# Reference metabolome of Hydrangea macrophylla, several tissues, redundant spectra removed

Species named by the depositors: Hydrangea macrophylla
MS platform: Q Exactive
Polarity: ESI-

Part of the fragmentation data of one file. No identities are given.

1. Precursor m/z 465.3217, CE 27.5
311.2226  100.00%
171.1018  12.00%
293.2122  10.30%
312.2255  6.80%
167.1069  6.20%

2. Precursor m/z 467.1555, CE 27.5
191.0553  100.00%
93.0333  42.99%
173.0446  42.41%
137.0233  31.01%
467.1555  30.59%
134.0363  12.70%
449.1460  12.30%
87.0075  11.10%
370.0903  8.20%
85.0281  7.30%
111.0440  7.20%
178.0266  6.70%
67.0176  6.00%
340.0791  4.90%
135.0440  4.40%
109.0285  4.10%

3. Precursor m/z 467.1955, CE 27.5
407.1748  100.00%
269.0705  61.08%
59.0125  24.60%
347.1535  21.11%
191.0552  14.10%
239.2014  11.60%
174.9919  11.30%
93.0333  10.50%
381.1946  10.30%
137.0961  9.00%
408.1763  7.60%
227.0584  7.00%
173.0443  6.20%
171.1012  6.10%
158.8453  6.00%
425.1841  6.00%
152.9949  5.50%
291.1959  5.30%
265.0750  5.10%
309.1017  4.90%
176.0103  4.80%
139.1120  4.30%
283.0854  4.20%
361.1687  4.00%
365.1641  4.00%

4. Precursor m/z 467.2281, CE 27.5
174.0161  100.00%
305.2117  23.40%
191.0553  22.90%
72.9918  21.30%
135.0290  18.40%
293.2114  15.80%
75.0075  15.30%
142.9976  13.40%
93.0331  12.81%
371.1868  12.10%
349.2000  9.20%
175.0242  8.70%
112.9873  8.50%
173.0443  7.90%
345.2052  7.70%
199.1329  7.40%
115.0023  7.20%
449.2167  6.40%
431.2066  5.90%
173.0086  5.80%
99.0075  5.70%
467.2281  5.30%
156.0053  5.20%
71.0124  4.80%
59.0123  4.70%
331.1911  4.70%
327.1949  4.30%
87.0074  4.20%

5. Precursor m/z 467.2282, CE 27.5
174.0161  100.00%
191.0552  28.20%
72.9917  17.00%
175.0240  15.10%
93.0333  14.20%
142.9977  13.90%
305.2125  12.90%
293.2119  12.81%
173.0447  12.50%
75.0073  11.00%
199.1329  11.00%
115.0024  8.90%
135.0291  8.00%
87.0075  7.90%
156.0054  7.80%
71.0125  7.60%
407.2079  7.40%
173.0084  7.30%
112.9868  6.60%
349.2010  6.30%
345.2077  5.70%
449.2178  5.10%
59.0124  4.80%
467.2226  4.10%
113.9944  4.00%

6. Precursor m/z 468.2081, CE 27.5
61.9870  100.00%
59.0125  19.40%
191.0554  18.40%
101.0231  16.10%
192.0587  9.40%
71.0125  7.60%
307.0937  5.20%
68.9969  4.50%
89.0231  4.50%
93.0330  4.40%

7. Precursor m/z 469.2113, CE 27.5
349.1692  100.00%
409.1902  52.78%
381.1594  10.40%
350.1729  7.30%
96.9589  6.40%
59.0126  6.10%
161.0232  5.40%
367.1790  5.00%
410.1930  4.40%

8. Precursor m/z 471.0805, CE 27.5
96.9589  100.00%
96.9682  38.21%
78.9578  22.80%
193.0497  13.40%
135.0440  10.80%
179.0339  9.70%
59.0125  7.00%
161.0237  6.50%
191.0555  6.40%
134.0363  6.30%
71.0127  5.70%
373.1158  4.90%
79.9560  4.80%
323.0770  4.30%

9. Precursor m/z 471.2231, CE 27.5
471.2231  100.00%
59.0125  28.49%
113.0232  26.90%
69.0332  13.00%
251.1649  13.00%
429.2118  12.50%
85.0282  12.30%
71.0125  9.60%
101.0231  6.90%
411.2017  4.80%
73.0281  4.50%
191.0555  3.80%
89.0230  2.60%
121.0282  2.40%
207.1751  2.30%
69.9235  2.10%
185.0086  2.10%
99.0076  1.80%
57.0331  1.70%
87.0074  1.60%
89.0595  1.60%
173.0445  1.60%
237.0753  1.60%
83.0125  1.50%
97.0281  1.50%
146.0210  1.50%
177.0393  1.50%
267.1593  1.50%

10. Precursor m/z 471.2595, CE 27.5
291.1965  100.00%
89.0231  81.59%
59.0125  70.31%
71.0125  60.40%
162.8378  17.60%
179.0545  16.60%
113.0231  15.41%
101.0230  14.10%
164.8349  12.81%
119.0337  12.20%
165.1278  10.70%
389.1626  9.80%
85.0280  9.00%
292.1992  8.00%
87.0072  7.80%
161.0226  7.50%
273.1857  6.70%
247.2059  6.50%
426.4535  5.90%
263.8773  5.80%
373.2006  5.70%
50.9019  4.70%
61.9869  4.70%
143.0346  4.60%

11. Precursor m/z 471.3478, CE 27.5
471.3477  100.00%
407.3316  22.80%
60.9917  3.20%
408.3334  2.40%
425.3413  1.90%
391.3011  1.80%
85.0281  1.60%
453.3396  1.60%
59.0124  1.00%

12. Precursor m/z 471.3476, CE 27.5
471.3474  100.00%
69.8950  0.80%
423.3269  0.70%
